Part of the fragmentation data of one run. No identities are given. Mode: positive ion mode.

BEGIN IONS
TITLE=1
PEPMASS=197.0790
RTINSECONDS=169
197.0786 100
179.1107 77
105.0320 45
114.0730 40
120.0788 34
143.1010 32
164.0795 32
139.0066 31
173.0461 31
187.0249 29
111.1174 28
155.0715 28
110.1074 27
133.1003 27
187.0820 25
174.9659 25
153.0529 24
123.0755 24
END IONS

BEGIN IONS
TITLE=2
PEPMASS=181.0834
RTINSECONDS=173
181.0841 100
159.9696 61
107.0866 52
125.0798 52
141.9569 49
156.9937 47
157.0485 47
163.1106 45
140.0070 44
165.0947 43
151.9700 42
149.0480 42
123.0468 41
141.0534 41
167.0497 40
125.0585 39
139.0464 38
159.0611 37
END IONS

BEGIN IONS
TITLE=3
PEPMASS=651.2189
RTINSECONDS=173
337.1056 100
307.1099 26
338.1068 15
220.0690 9
238.0760 7
307.1510 7
166.0181 6
353.1239 5
309.1240 5
339.1744 5
308.1089 5
335.6550 5
365.1390 5
434.9983 5
339.1148 5
230.0662 5
454.5278 5
594.1451 5
END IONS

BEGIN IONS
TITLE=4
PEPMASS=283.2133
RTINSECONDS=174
112.0858 100
283.2104 58
181.0498 40
270.0602 33
265.1425 31
219.0144 28
185.0671 23
196.1889 23
109.1042 22
95.0881 22
232.0884 22
267.1475 22
133.0908 20
246.1212 20
204.0325 19
86.1223 19
251.1717 19
275.0299 18
END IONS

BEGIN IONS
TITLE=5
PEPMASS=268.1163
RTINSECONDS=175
268.1127 100
249.1117 47
151.0397 46
101.0586 37
95.0859 29
109.0648 28
239.1440 27
186.1126 26
99.0424 25
209.1094 25
247.0948 23
112.0794 22
167.1087 21
192.1083 21
158.0669 21
158.0469 21
173.0515 21
141.0985 20
END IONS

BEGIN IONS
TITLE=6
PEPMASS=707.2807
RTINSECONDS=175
365.1350 100
366.1373 33
361.1286 17
295.1347 15
267.0533 13
520.1333 12
211.0673 12
342.1336 12
615.4285 12
395.2077 12
297.1293 12
448.1320 12
532.2875 11
105.0799 10
172.0956 10
185.0833 10
439.6637 10
302.1056 10
END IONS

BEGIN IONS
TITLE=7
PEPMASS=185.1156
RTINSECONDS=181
185.1145 100
143.9995 19
164.0441 19
133.1051 18
162.0114 18
163.1177 18
183.0577 15
91.0546 15
151.0746 14
124.0858 14
159.0007 14
125.0621 14
127.0937 14
155.1014 14
158.0370 14
166.0722 14
168.1386 14
139.1076 13
END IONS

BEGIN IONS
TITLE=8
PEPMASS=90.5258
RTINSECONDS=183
88.0230 100
79.0201 51
90.5241 43
88.5263 42
81.5210 24
END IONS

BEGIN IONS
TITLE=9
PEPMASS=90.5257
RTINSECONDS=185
88.0227 100
90.5241 69
79.0183 56
79.5175 38
END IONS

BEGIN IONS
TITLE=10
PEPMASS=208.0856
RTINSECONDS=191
171.1014 100
191.0699 86
97.1005 77
125.0962 74
208.0876 60
149.0600 59
189.1140 51
141.0483 47
177.0557 47
126.1018 45
105.0331 40
157.0163 39
129.0895 35
107.0826 34
153.0914 33
196.0852 32
197.0866 30
145.0353 29
END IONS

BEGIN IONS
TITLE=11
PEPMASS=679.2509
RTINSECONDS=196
365.1352 100
337.1059 79
338.1077 34
366.1380 28
604.4001 9
367.1417 9
367.1989 9
177.0550 8
93.0748 8
501.3209 7
509.1938 7
475.7822 7
106.8666 7
384.6818 7
397.1028 7
562.6473 7
339.1345 6
493.1679 6
END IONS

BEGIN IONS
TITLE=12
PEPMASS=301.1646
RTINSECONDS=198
267.1558 100
203.0849 77
279.0635 62
228.1222 60
182.0715 58
262.0182 56
261.0986 55
201.0105 54
91.0526 53
137.0585 52
209.1158 52
248.1024 52
279.0934 52
135.0825 50
158.0942 50
229.0541 50
84.9582 49
105.0342 49
END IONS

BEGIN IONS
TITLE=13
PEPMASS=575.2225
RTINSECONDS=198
365.1354 100
337.1015 98
338.1064 37
366.1418 31
261.1058 26
247.0868 21
541.1644 18
575.2238 16
247.0545 15
353.1016 14
436.1395 14
234.9532 13
238.1426 13
203.1133 13
455.2277 13
97.1053 13
166.9494 12
261.1565 12
END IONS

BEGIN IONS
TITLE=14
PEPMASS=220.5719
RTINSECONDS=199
105.0358 100
211.0871 71
205.0760 70
209.0840 66
180.0464 64
197.0641 62
137.0585 60
163.0853 60
169.0419 58
98.9754 56
93.0767 54
176.1250 54
189.0971 54
201.1011 53
143.0345 52
210.1090 49
141.0700 47
176.0643 46
END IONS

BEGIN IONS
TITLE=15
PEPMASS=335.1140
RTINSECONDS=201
230.0696 100
231.0728 17
267.0535 16
207.0552 15
145.0208 13
149.0633 11
150.0610 10
268.0615 9
285.0663 9
105.0336 8
106.0400 7
163.0234 7
225.0652 7
224.0598 7
313.0751 7
232.0715 7
145.0844 6
173.0515 6
END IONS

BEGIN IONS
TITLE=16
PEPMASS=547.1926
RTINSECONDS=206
337.1050 100
338.1059 35
233.0777 12
371.1625 6
339.1140 6
165.0948 6
329.6539 5
416.1492 5
193.1927 5
249.1145 5
531.2832 5
182.0689 4
413.0846 4
450.1095 4
399.1778 4
293.1160 4
393.1470 4
425.1035 4
END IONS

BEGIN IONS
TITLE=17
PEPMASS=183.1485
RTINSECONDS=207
156.1351 100
183.1460 77
159.9701 63
125.0634 51
154.0360 48
165.0939 48
137.0516 44
128.0480 42
173.0410 42
143.9974 40
147.0813 39
152.0612 39
160.0539 39
164.0312 39
109.0974 37
135.0780 37
123.0829 36
137.0982 36
END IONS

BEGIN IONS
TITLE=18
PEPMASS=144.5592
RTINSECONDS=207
104.0094 100
97.9890 97
122.0199 79
120.0724 77
79.9489 65
127.0733 64
105.0330 58
136.0526 58
84.9622 56
121.9656 54
143.0322 53
139.9671 46
125.9910 45
118.9985 40
126.0936 20
108.0890 11
END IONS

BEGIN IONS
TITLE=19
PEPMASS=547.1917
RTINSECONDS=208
337.1037 100
338.1057 46
233.0767 20
339.1906 13
480.4865 12
149.0642 12
267.1185 11
195.0460 11
335.1806 10
360.1944 10
234.0948 10
499.1602 10
536.7554 10
248.0870 9
253.0817 9
298.0623 9
331.0851 9
344.1002 9
END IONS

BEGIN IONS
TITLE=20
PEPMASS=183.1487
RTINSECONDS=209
183.1451 100
159.9704 84
143.9983 76
105.0575 63
155.0694 63
168.1926 59
160.0542 54
137.0540 54
95.0881 53
137.0261 52
143.9586 51
150.0645 50
105.0371 50
164.0466 49
81.0710 48
169.0291 46
175.0897 45
108.0869 44
END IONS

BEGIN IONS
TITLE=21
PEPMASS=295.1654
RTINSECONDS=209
277.1528 100
295.1689 85
211.0756 55
91.0565 51
134.1323 51
109.0689 51
99.0784 48
139.1216 48
283.1306 46
223.8248 44
279.1668 44
199.0705 43
192.0752 42
266.1346 42
230.1208 41
279.1347 41
160.9899 41
121.0427 38
END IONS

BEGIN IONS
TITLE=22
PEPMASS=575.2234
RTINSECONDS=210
365.1371 100
337.1055 35
366.1340 25
233.0763 22
262.1169 15
338.1064 15
320.1253 11
261.1114 10
553.1710 10
572.2457 9
204.1347 9
187.0876 9
303.0912 9
101.0593 8
365.8080 8
405.1426 8
243.1018 8
284.0746 8
END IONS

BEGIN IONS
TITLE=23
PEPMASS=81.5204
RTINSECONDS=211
79.0943 100
END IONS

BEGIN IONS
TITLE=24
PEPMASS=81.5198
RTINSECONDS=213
79.0180 100
END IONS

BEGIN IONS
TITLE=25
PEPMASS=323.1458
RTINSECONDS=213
323.1468 100
209.1129 32
85.0333 26
235.1360 25
299.0857 23
305.1817 23
127.0822 22
195.1402 22
116.0628 22
109.0999 21
231.1017 20
244.1349 20
197.0919 20
304.0748 20
83.0539 19
219.0700 19
305.1546 18
173.1010 18
END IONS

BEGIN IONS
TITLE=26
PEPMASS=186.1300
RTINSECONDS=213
163.1167 100
181.1277 36
186.1275 35
157.1432 28
127.0938 27
139.9999 26
146.1062 26
145.9308 26
163.0116 26
131.1076 25
164.0209 25
125.9953 24
85.0645 22
139.1004 22
144.0011 21
101.0232 20
162.0063 20
165.0180 20
END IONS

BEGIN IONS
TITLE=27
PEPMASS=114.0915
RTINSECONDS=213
114.0922 100
91.0014 11
END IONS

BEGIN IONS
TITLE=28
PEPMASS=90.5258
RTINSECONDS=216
79.0177 100
88.0228 33
79.0395 4
END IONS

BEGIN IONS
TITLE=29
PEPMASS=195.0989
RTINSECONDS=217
195.1017 100
156.0586 29
143.0060 25
136.0617 23
133.0637 23
141.0488 22
126.0356 22
148.0643 21
135.0318 20
101.0553 20
166.9829 18
173.0358 18
107.0497 18
108.9651 16
127.0398 16
168.1385 16
95.0823 16
177.0948 16
END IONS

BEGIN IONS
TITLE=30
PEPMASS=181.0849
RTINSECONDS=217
181.0823 100
123.0462 90
105.0331 83
141.9608 58
172.0591 58
159.9698 45
160.0679 43
166.0567 41
169.0575 41
97.9665 39
163.0295 39
133.0683 38
128.0480 37
151.0622 36
150.0669 35
95.0474 30
96.9976 30
113.9637 30
END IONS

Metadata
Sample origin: Homo sapiens
Instrument: maXis (Bruker Daltonics maXis series)
Preparation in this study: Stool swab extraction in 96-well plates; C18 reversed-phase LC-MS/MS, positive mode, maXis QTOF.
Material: human stool
Dataset: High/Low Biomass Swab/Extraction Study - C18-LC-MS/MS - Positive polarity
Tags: HighBiomass, LowBiomass
